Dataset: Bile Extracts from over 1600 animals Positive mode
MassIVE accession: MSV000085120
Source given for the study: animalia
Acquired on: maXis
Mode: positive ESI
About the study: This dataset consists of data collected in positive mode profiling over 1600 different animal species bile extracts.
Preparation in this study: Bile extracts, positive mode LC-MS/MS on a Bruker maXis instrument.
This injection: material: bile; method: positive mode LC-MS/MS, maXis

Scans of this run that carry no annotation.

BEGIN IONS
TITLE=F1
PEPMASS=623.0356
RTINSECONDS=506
540.0057 100
623.0327 81
477.9894 36
558.0221 33
621.4188 29
475.9946 29
540.9976 17
455.9841 17
393.9742 13
331.9513 12
351.9609 11
413.9742 10
539.9338 9
620.4656 8
621.3353 8
478.9709 8
415.9701 8
267.9441 8
329.9470 7
371.9669 7
311.9519 7
353.9461 6
414.9818 6
495.9992 6
352.9442 6
559.0153 6
411.9859 5
226.9372 5
END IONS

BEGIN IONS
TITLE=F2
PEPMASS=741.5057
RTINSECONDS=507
741.5077 100
413.2631 78
739.5054 61
738.4790 30
414.2627 22
184.0754 21
738.5189 18
737.5027 12
431.2591 11
401.2374 10
351.2301 9
414.1435 5
415.2169 5
411.2179 5
432.2661 5
196.0773 5
373.2447 5
411.2453 5
413.1554 5
683.4932 5
352.2295 5
415.2557 4
356.2596 4
238.1737 4
442.2909 4
319.1838 4
383.2922 4
251.1407 4
END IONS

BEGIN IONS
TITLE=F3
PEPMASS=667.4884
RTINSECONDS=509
413.2633 100
667.4838 90
414.2647 32
665.4690 14
383.2904 13
431.2696 12
415.2750 7
415.2382 5
383.2344 4
363.2578 4
211.1546 4
384.2920 4
227.1404 3
432.2868 3
385.2386 3
273.1865 3
213.1657 3
227.1844 3
147.1195 3
433.2740 3
171.1204 3
321.2234 3
119.0918 3
229.1543 2
175.1024 2
191.1541 2
129.0888 2
281.2087 2
END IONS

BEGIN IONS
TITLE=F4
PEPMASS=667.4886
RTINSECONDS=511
413.2598 100
665.4771 48
665.4340 37
414.2708 34
311.2942 25
283.2698 23
363.2171 17
383.2934 16
431.2772 16
664.4764 16
411.2480 15
413.1871 14
337.2192 13
283.2248 13
387.2269 12
227.1409 10
311.2534 10
429.2515 10
246.1271 9
383.1904 9
427.2434 9
179.1064 8
320.2209 8
412.2048 8
415.2071 8
147.1237 8
143.0905 8
213.1287 8
END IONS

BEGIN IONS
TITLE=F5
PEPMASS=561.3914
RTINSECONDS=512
561.3944 100
559.3856 18
151.1145 5
277.1387 5
184.0664 5
223.0989 4
179.1404 4
279.1400 4
250.1292 4
231.1667 4
226.9473 4
158.9637 3
165.0961 3
558.4003 3
307.2137 3
201.1470 3
221.1239 3
251.1783 3
105.0771 3
285.2418 3
281.2152 3
END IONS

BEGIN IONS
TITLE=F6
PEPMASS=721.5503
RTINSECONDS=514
355.2601 100
337.2494 50
313.2740 47
719.4858 31
184.0739 27
356.2632 26
319.2420 18
667.5373 18
331.2567 16
719.5336 13
209.1367 13
338.2506 12
213.1638 12
668.5358 11
718.4913 11
314.2755 10
159.1159 10
227.1461 9
245.1565 9
227.1778 8
199.1482 7
225.1646 7
211.1459 6
247.1723 6
383.2932 6
161.1405 6
295.2039 6
353.2464 6
END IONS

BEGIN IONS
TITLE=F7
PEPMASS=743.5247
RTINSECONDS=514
743.5259 100
413.2646 66
741.5014 34
184.0749 27
414.2701 21
431.2735 15
740.5043 11
339.2893 9
741.4116 7
740.4521 6
739.4985 5
415.2529 5
413.1694 4
411.2536 4
411.2212 4
432.2725 3
383.2806 3
325.2174 3
741.3461 3
181.0820 3
353.2600 3
399.2232 3
693.5511 3
431.2311 3
383.2638 3
354.2262 3
337.2541 3
459.2398 3
END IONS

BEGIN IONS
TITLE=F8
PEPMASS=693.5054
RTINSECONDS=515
693.5067 100
413.2614 72
184.0737 29
691.4659 27
414.2606 21
363.2434 13
311.2930 9
309.2757 9
431.2710 8
690.4582 8
185.0799 6
355.2628 6
625.4460 5
415.2771 5
691.3644 5
383.2832 4
383.2293 4
411.2441 4
381.2564 4
121.1015 3
226.9531 3
263.1612 3
381.2192 3
338.1855 3
201.1063 3
381.1844 3
383.1850 3
411.2139 3
END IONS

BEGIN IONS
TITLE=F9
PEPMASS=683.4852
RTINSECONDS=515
683.4839 100
681.4669 69
363.2118 27
427.2401 27
429.2546 19
401.2291 13
680.4670 11
364.2170 10
428.2106 10
428.2481 8
169.1058 8
355.2541 7
399.2052 6
681.3384 6
211.1503 5
377.1945 5
680.5877 5
430.2476 4
145.0992 4
425.2253 4
341.3042 4
189.0878 4
412.2549 4
195.1058 4
263.1204 4
225.1686 4
183.1178 4
131.0865 3
END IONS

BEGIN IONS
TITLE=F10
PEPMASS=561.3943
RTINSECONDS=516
561.3929 100
559.3939 15
559.3578 13
559.4492 8
285.2312 8
95.0859 6
233.2282 6
261.2269 6
179.1160 4
279.1514 4
163.1118 4
109.0949 4
558.3797 4
331.2729 3
172.1317 3
179.1695 3
417.3251 3
225.1195 3
187.1523 3
247.1714 3
293.1833 3
175.1230 3
END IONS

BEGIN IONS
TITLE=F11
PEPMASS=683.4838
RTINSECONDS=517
683.4856 100
681.4683 37
427.2436 27
363.2141 18
429.2577 16
401.2335 14
430.2680 9
429.2236 8
364.2227 7
680.4715 7
401.1975 6
680.5152 6
428.2521 5
399.2104 4
369.2694 4
215.1848 3
171.1117 3
326.1809 3
383.2258 3
199.1558 3
349.0495 3
339.2716 3
264.2661 3
355.2655 3
277.1992 3
235.1062 3
319.1922 3
213.1704 3
END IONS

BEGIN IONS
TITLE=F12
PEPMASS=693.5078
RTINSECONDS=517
693.4976 100
691.4779 81
184.0747 63
413.2630 52
690.4952 34
414.2751 18
363.2436 18
311.2906 11
431.2708 11
184.0446 10
185.0736 10
223.1319 10
355.2510 10
383.2057 10
313.2574 9
343.2077 9
427.2312 9
186.0865 8
365.2507 8
365.2279 7
356.2682 7
659.4609 7
305.2491 7
364.2556 7
412.2472 7
312.2876 7
351.2834 6
143.0900 6
END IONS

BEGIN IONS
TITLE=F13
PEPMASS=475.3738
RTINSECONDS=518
475.3715 100
473.3745 4
200.9512 3
135.0048 2
431.3833 2
END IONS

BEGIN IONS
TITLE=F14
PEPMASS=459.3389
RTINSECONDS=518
428.3252 100
457.3313 91
457.3695 86
427.3010 80
185.8921 68
194.1202 56
141.0899 55
107.0795 51
END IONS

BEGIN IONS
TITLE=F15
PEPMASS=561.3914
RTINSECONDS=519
561.3911 100
559.3885 12
133.1068 5
279.1439 4
279.1648 4
479.2957 4
107.0937 3
481.3296 3
141.0671 3
437.2820 3
129.0721 3
199.1527 3
171.1266 2
448.2677 2
244.1641 2
213.0855 2
305.1866 2
280.1610 2
364.3030 2
END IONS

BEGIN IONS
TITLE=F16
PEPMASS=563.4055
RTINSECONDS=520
563.4052 100
561.3952 41
158.9650 3
561.2806 3
481.3331 2
561.4771 2
135.1228 2
335.2433 2
560.3657 1
279.1595 1
119.0831 1
169.1077 1
307.2335 1
215.1841 1
276.2176 1
205.1010 1
206.1235 1
147.0409 1
287.0954 1
113.0675 1
355.3128 1
END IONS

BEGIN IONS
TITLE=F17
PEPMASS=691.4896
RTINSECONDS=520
691.4841 100
441.2989 94
184.0739 82
689.4787 54
442.2995 26
689.4190 18
688.4805 16
413.2664 13
459.3047 12
363.2467 12
443.3067 11
411.2444 10
317.1744 9
442.2604 7
383.2155 7
185.0740 7
361.2295 7
333.2004 6
459.2744 6
407.2085 6
95.0907 5
119.0894 5
327.1997 5
433.2607 5
460.3198 5
355.2250 5
463.3845 5
216.9230 5
END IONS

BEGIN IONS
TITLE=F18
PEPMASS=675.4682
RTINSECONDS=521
675.4647 100
184.0753 89
673.4550 42
185.0715 6
672.4982 5
672.4089 4
301.2101 4
419.2773 3
417.2468 3
336.9162 3
173.1322 3
200.9576 3
672.5567 3
346.1828 3
346.2610 3
313.2724 2
346.2234 2
657.4636 2
335.2456 2
167.0618 2
673.2922 2
355.2793 2
636.3915 2
279.1448 2
327.2422 2
363.2139 2
307.1685 2
401.2943 2
END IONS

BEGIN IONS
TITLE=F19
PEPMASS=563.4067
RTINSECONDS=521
563.4053 100
561.3912 57
226.9555 3
561.2314 3
438.3736 2
313.2690 2
109.1104 2
163.1469 2
161.1210 2
125.0938 2
341.3117 1
489.3838 1
315.2375 1
END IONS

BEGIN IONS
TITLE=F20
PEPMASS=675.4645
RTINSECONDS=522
675.4587 100
184.0729 73
673.4494 46
672.4959 11
185.0779 6
313.2701 6
672.4541 5
335.2206 5
200.9478 4
347.2360 3
184.0224 3
351.2263 3
672.3513 3
247.1675 3
150.1021 3
419.2436 3
247.2372 3
370.2246 3
119.0892 3
199.0939 3
329.2459 3
363.1531 3
309.2480 3
363.2161 3
673.3070 2
124.9993 2
109.0307 2
175.1445 2
END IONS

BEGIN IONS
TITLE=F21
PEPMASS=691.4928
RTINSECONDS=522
184.0736 100
689.4738 59
688.4941 26
441.2978 25
413.2672 19
363.2464 16
688.4408 14
411.2507 13
185.0729 9
442.3039 9
207.0918 7
226.9552 7
317.1797 7
211.1543 7
672.4871 7
364.2148 6
387.2381 6
411.2097 6
364.2597 6
379.1998 6
124.9802 6
328.2010 6
414.2474 6
365.2294 5
407.2206 5
362.2709 5
175.1144 5
362.2294 5
END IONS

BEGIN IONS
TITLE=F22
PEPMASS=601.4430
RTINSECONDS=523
601.4398 100
599.4269 29
583.4393 13
583.4180 12
584.4283 9
319.2200 8
598.4098 7
399.2806 6
373.2443 5
158.9613 5
226.9587 5
297.1605 5
223.1275 4
285.2407 4
463.3971 4
288.1512 4
200.9406 4
227.1901 4
557.4806 3
371.1653 3
585.4536 3
187.1143 3
343.1848 3
268.8571 3
331.2202 3
190.9257 3
317.1776 3
598.4573 3
END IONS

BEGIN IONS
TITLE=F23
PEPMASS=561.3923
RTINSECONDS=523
561.3929 100
559.3973 45
559.6063 13
158.9599 7
559.5010 7
559.3024 6
221.1166 5
95.0881 4
251.1691 4
227.9593 4
541.3824 3
357.2079 3
184.8670 3
218.9205 3
231.1412 3
559.5399 3
END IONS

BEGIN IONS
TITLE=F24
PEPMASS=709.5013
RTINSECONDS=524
709.4995 100
707.4874 43
427.2484 31
429.2582 17
706.5051 9
707.4003 9
429.2105 7
430.2554 6
428.2399 5
399.2074 4
267.1657 4
200.9550 4
706.4217 4
427.1668 3
229.1177 3
409.2401 3
285.1485 3
313.2669 3
401.2232 3
425.2650 3
331.1857 3
251.1669 3
457.2591 3
135.1193 3
301.1784 3
313.1706 3
379.2512 3
307.1937 3
END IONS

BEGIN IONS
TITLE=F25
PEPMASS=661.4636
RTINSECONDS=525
661.4626 100
659.4788 70
658.4622 16
658.5098 11
349.1888 11
185.1333 11
379.2462 9
403.2338 8
145.1009 7
405.2516 7
659.3389 7
377.2217 7
659.3790 7
364.2640 6
405.2214 6
353.2157 6
379.2114 6
184.0738 6
349.0565 6
402.2355 5
144.0940 5
275.1599 5
117.0712 5
641.4658 5
285.1877 5
320.8528 5
347.1790 5
191.1474 5
END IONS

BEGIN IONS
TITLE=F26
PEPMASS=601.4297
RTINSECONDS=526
601.4305 100
599.4222 15
599.3591 7
317.2097 5
345.2012 5
583.4236 5
319.2254 5
317.1873 5
200.9499 4
599.2410 4
399.2840 3
347.1552 3
347.2187 3
598.4734 3
136.0818 3
153.0932 3
284.8150 3
313.2728 3
567.5934 3
187.0933 2
571.5729 2
216.1476 2
249.2132 2
293.2099 2
397.2952 2
190.1215 2
289.1682 2
374.2400 2
END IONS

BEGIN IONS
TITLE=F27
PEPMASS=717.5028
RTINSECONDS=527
441.2938 100
717.5028 78
715.5056 62
184.0741 44
442.2971 38
714.4922 27
387.2321 13
413.2699 13
459.3088 12
683.4600 12
715.3993 11
135.1209 11
413.2379 10
364.2124 10
360.2385 8
223.1138 8
369.2098 7
713.4714 7
227.1861 7
386.2333 7
351.2330 7
581.4115 7
181.0989 7
226.9501 7
203.1030 6
233.1278 6
519.3689 6
443.2978 6
END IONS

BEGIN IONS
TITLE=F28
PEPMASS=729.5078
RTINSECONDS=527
729.5178 100
727.5035 65
427.2704 32
435.2506 26
726.5088 23
669.5026 18
184.0731 14
725.5142 13
692.4869 12
428.2830 12
670.5113 12
435.2206 12
445.2693 11
691.5056 10
444.2397 10
453.2468 10
445.2464 8
447.2451 8
445.3192 8
413.2370 7
361.2111 6
441.2905 6
475.3103 6
727.3854 6
414.2264 6
476.3051 6
454.2680 6
693.4797 6
END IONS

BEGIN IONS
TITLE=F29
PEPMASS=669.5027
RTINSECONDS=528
413.2623 100
669.5046 70
414.2657 21
667.4872 19
431.2749 18
667.4513 13
415.2705 6
432.2863 5
666.4617 4
441.3004 4
385.2258 3
441.2555 3
442.2937 3
431.1697 3
411.2532 3
605.4771 2
395.2588 2
654.4569 2
385.1843 2
389.2094 2
END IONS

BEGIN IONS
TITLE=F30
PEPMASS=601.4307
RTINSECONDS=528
601.4357 100
599.4232 33
317.1742 13
109.1068 9
145.0968 8
317.2083 8
345.1970 8
583.4422 8
317.1515 7
347.2201 7
110.1107 7
277.2221 7
313.2823 7
157.1076 7
200.9501 7
123.0797 6
226.9499 6
184.8964 6
179.1510 6
179.1822 5
205.0169 5
179.1062 5
322.1908 5
200.9311 5
229.0450 5
244.9707 5
314.1232 5
429.3120 5
END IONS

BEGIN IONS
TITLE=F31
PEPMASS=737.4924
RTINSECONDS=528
735.5076 100
737.5012 71
435.2486 67
184.0753 39
734.5078 30
453.2522 29
436.2463 25
691.4903 12
734.4432 11
435.2050 10
325.2101 9
692.4934 9
669.4853 8
733.4863 8
671.4855 8
453.1962 7
668.4653 7
669.4537 7
355.2232 7
454.2666 7
667.4200 7
380.2019 7
289.1088 7
233.1696 6
411.2490 6
667.4944 6
239.1850 6
343.2301 6
END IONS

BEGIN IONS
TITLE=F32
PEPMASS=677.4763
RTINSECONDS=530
677.4809 100
675.4618 83
356.2636 50
184.0734 45
355.2638 32
674.4998 12
675.3411 10
200.9503 10
357.2530 10
185.0715 8
606.4671 8
319.2267 6
227.1477 6
397.1912 6
245.1553 6
184.0416 5
674.4257 5
363.2099 5
373.2718 5
393.2652 4
355.1955 4
427.2626 4
293.2451 4
339.2453 4
347.1775 4
338.2387 4
227.1830 4
321.2257 4
END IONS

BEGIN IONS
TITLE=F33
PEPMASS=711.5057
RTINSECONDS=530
709.5009 100
711.5099 63
427.2434 38
429.2616 23
383.2588 17
428.2403 13
430.2712 13
457.2617 13
429.2258 11
200.9544 10
708.4911 8
303.1447 7
384.2427 6
709.3287 6
695.4800 5
707.4918 5
351.2250 5
133.0992 5
428.1854 5
709.3757 5
355.2325 5
198.1042 5
173.1055 4
653.4651 4
453.2492 4
373.2118 4
641.4776 4
352.1895 4
END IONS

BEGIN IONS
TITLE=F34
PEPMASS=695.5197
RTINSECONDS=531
413.2632 100
695.5192 90
414.2701 29
693.5034 21
431.2734 15
441.2932 11
442.3003 5
432.2621 3
415.2484 3
411.2437 3
692.5156 2
459.3117 2
END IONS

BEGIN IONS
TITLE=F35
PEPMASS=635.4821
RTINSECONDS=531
635.4823 100
355.2596 32
633.4664 18
632.5082 12
323.2134 10
135.1174 6
351.2491 6
213.1703 5
633.3953 5
356.2666 5
226.9487 5
239.1787 5
241.1833 5
356.2445 4
311.2949 4
337.2541 4
324.2255 4
209.1308 4
201.1627 4
247.1716 4
283.2581 4
381.2163 4
632.3627 4
227.1498 4
379.2413 3
105.0692 3
133.0976 3
313.2644 3
END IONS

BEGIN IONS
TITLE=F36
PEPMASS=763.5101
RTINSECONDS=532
435.2447 100
184.0736 56
453.2539 31
761.5251 27
436.2519 24
717.5050 17
760.5128 16
454.2655 15
435.1872 14
718.5087 12
693.5268 11
694.5153 11
717.4623 10
759.5103 8
437.2537 8
631.4949 7
435.1399 7
436.1753 7
412.2513 6
441.2887 5
408.2172 5
453.1990 5
699.5005 5
429.2304 5
442.2792 5
719.5095 5
410.2363 4
454.2223 4
END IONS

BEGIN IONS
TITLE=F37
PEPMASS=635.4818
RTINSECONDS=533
635.4825 100
323.2180 36
633.4359 15
632.4881 12
379.2424 12
355.2635 10
351.2432 7
283.2709 6
324.2203 6
313.2733 5
632.4344 5
213.1646 4
261.1864 4
227.1770 4
356.2464 4
158.9691 4
226.9561 4
119.0929 3
227.1369 3
369.2880 3
213.1456 3
381.1997 3
355.2194 3
237.1659 3
355.1922 3
147.1232 3
319.2332 3
145.1051 3
END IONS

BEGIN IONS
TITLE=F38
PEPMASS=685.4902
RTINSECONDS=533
683.4853 100
685.4938 84
429.2593 46
427.2386 39
682.4806 12
430.2625 9
403.2449 8
431.2730 8
401.2306 8
411.2621 7
682.4368 7
411.3166 7
409.2307 6
428.2493 6
383.2506 5
235.1294 5
243.1259 5
363.2018 4
668.4976 4
667.4985 4
328.2075 4
457.2552 4
655.4174 4
184.0760 4
209.1254 4
399.2036 4
188.1140 4
189.1329 4
END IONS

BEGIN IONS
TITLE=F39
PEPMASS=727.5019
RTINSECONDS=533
727.5046 100
725.4946 33
445.2436 12
724.5314 9
724.4822 9
443.2426 8
724.4355 8
685.4321 7
343.2179 6
723.5052 5
337.2609 5
413.2545 5
203.0994 4
657.4874 4
368.2304 4
383.2150 4
301.1875 4
321.1536 4
661.5075 4
473.2890 4
441.2679 4
197.0584 3
415.2272 3
385.2989 3
475.2872 3
245.1631 3
347.1944 3
400.2560 3
END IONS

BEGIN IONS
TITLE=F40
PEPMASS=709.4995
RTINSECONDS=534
709.5031 100
427.2421 42
707.4877 42
429.2546 26
706.4908 23
428.2482 10
354.2211 7
351.2260 6
430.2568 6
707.3962 6
705.4706 5
425.2291 5
705.5139 5
354.1945 5
383.2189 4
383.2597 4
427.1476 4
345.2221 4
121.1062 4
411.2563 4
457.2516 4
361.1901 4
135.1190 4
356.2200 4
400.2446 4
211.1117 4
329.1593 4
370.2009 4
END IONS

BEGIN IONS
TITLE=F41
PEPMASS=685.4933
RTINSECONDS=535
685.4967 100
683.4893 92
429.2609 53
427.2421 27
430.2608 14
682.4878 14
428.2505 10
403.2430 9
411.2417 9
429.2085 9
401.2177 8
683.3580 7
431.2650 5
275.1628 5
243.1292 5
411.3260 5
111.0458 5
430.1907 4
619.4655 4
402.2177 4
681.4919 4
135.1158 4
303.1608 4
389.2537 4
147.1134 4
183.1206 4
317.1747 4
175.1443 4
END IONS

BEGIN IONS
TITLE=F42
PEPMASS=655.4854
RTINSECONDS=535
655.4803 100
653.4713 79
427.2799 52
373.2367 30
371.2210 20
428.2832 15
401.2368 12
653.3638 12
374.2388 12
652.4734 12
159.1153 12
375.2322 11
428.2602 11
445.2990 11
299.2015 11
265.1463 10
363.2132 10
429.2549 9
652.3861 9
105.0673 8
355.2683 8
349.2044 8
397.2279 7
343.2078 7
173.1429 7
355.1977 7
329.2057 7
303.2047 7
END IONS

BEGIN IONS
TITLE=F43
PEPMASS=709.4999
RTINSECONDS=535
709.5032 100
427.2408 59
429.2605 41
707.4844 40
706.5132 16
428.2440 14
706.4249 10
430.2602 9
363.2497 8
411.2427 6
369.2739 6
369.2471 5
380.2291 5
383.1841 5
184.0748 5
405.2400 5
379.2243 5
319.2152 5
263.1216 5
285.1475 4
349.1861 4
429.1586 4
355.1996 4
229.1600 4
173.1271 4
425.2298 4
227.1508 4
200.9562 4
END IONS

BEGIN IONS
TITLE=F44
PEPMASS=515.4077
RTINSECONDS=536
515.4039 100
513.3856 12
257.2636 4
195.1178 4
513.3292 4
176.0752 3
256.2630 3
183.0929 3
141.0747 3
157.0633 3
402.2788 3
366.7010 3
END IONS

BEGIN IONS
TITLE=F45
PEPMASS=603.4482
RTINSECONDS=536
603.4474 100
601.4301 64
601.5175 13
349.2148 8
223.1353 6
532.4252 5
376.2541 5
601.3012 5
325.2537 5
319.2263 5
291.1929 5
600.4332 5
557.5291 5
600.4654 5
599.4509 4
167.1377 4
600.2510 4
151.1122 4
180.1070 4
533.4329 4
133.1030 4
221.1203 4
375.2151 4
481.3016 4
158.9593 4
209.1699 4
601.6230 4
121.1076 4
END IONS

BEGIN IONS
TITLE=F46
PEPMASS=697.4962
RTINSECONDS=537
697.4912 100
695.4916 88
694.5045 55
413.2606 41
631.4875 24
383.2882 23
693.5056 16
415.2375 14
414.2421 14
383.2556 13
441.2622 12
695.4035 12
311.2956 11
385.2237 10
405.2283 10
326.2440 10
381.2735 10
637.4852 10
361.3015 10
367.2223 10
199.1087 10
395.2588 9
339.1923 9
342.2053 9
384.2937 8
355.2596 7
369.2034 7
317.2166 7
END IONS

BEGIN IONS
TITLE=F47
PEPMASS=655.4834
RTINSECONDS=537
653.4720 100
655.4775 77
373.2294 23
399.2495 19
427.2726 15
401.2230 13
369.2455 12
405.2332 12
371.2169 11
652.4562 11
397.2440 8
355.2652 8
107.0890 8
349.1991 7
171.1228 6
227.1829 6
355.2323 6
275.1559 6
652.4109 6
187.1538 6
428.2906 6
369.1876 6
347.2221 5
374.2408 5
119.0905 5
375.2114 5
165.0727 5
294.9460 5
END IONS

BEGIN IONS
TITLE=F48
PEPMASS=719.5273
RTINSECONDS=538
441.2942 100
717.5137 81
716.5087 51
442.2981 23
441.2446 18
715.4915 17
184.0789 16
369.2729 14
459.3093 12
363.2173 11
387.2494 10
717.3919 8
405.2249 8
373.2447 8
383.3035 8
653.4540 8
655.4476 8
213.1677 8
373.2231 7
653.4908 7
583.4488 6
145.0629 6
201.1614 6
221.1418 6
303.2359 6
584.4003 6
717.3271 6
275.2017 6
END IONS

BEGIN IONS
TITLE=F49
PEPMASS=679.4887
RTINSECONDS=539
427.2810 100
677.4722 80
679.4911 77
428.2834 23
676.4704 17
445.2978 16
184.0792 11
353.2061 8
446.2945 7
355.2255 5
401.2219 5
405.2402 5
425.2327 5
369.2423 5
677.3561 5
185.0712 4
200.9554 4
398.2003 4
411.2408 4
397.2011 4
299.1510 4
245.1472 4
303.2308 4
365.1979 4
383.2774 4
421.2369 4
429.2684 4
375.2203 4
END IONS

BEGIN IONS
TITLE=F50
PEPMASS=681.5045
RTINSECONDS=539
681.5060 100
427.2749 59
679.4920 49
429.2617 19
428.2910 16
355.2235 13
678.4825 11
679.3889 9
401.2131 7
678.4404 7
446.2936 6
445.3115 6
679.3274 6
445.2717 6
429.2176 5
430.2526 5
313.2579 5
405.2381 4
329.1774 4
678.4040 4
397.2393 4
399.2402 4
428.2144 4
337.2408 4
171.1165 3
425.2286 3
203.1050 3
413.2492 3
END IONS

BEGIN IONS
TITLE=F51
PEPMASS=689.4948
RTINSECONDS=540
689.4901 100
687.5120 81
686.4961 50
430.2651 23
411.2466 18
685.4802 16
184.0767 15
407.2740 13
429.2606 12
658.4983 12
363.2411 11
657.4769 10
619.4828 10
226.9536 9
431.2557 9
686.5949 9
343.2534 9
435.2374 9
687.6080 9
685.4437 8
341.1903 8
620.4894 7
319.2317 7
403.2429 7
307.2480 7
316.1919 7
351.2429 7
158.9713 7
END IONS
